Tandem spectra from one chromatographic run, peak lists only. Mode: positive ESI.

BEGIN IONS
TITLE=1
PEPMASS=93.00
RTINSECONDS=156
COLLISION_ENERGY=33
60.88 5
75.03 1
92.89 100
END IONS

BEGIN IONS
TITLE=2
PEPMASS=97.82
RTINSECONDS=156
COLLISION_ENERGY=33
69.09 2
97.94 100
END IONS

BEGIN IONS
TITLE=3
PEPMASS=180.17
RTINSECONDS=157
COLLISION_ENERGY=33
133.04 9
134.05 9
151.00 100
152.06 22
163.02 39
END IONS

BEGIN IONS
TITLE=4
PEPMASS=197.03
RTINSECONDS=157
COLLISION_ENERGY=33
151.16 7
178.26 9
179.07 100
END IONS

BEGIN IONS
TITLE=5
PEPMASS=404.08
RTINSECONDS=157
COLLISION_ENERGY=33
180.02 4
207.11 23
224.99 100
386.65 4
END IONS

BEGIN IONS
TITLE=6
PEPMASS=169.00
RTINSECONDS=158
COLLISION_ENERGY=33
150.95 100
END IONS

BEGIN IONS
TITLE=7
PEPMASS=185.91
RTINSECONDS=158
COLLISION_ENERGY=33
109.97 31
111.06 4
167.03 14
168.25 8
169.10 100
END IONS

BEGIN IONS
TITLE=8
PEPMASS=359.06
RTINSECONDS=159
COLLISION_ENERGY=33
190.18 11
191.14 100
END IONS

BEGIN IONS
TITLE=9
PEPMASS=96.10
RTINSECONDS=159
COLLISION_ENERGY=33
94.92 100
95.92 71
END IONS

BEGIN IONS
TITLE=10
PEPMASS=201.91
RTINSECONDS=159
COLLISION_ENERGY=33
102.08 5
145.09 8
155.20 5
156.13 7
159.09 7
166.96 6
173.23 5
183.10 23
184.27 72
185.09 100
END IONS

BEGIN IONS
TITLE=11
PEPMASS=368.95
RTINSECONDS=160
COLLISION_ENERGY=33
109.97 6
185.12 100
END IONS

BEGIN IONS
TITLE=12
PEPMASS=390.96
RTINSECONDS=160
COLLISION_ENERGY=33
206.27 14
207.00 100
END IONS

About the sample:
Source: Nicotiana tabacum
Strain: White Burley
Method: LC-MS positive ion mode, Thermo LTQ
Material: leaf
Project: M-CMV infected Nicotiana tabacum
Accession: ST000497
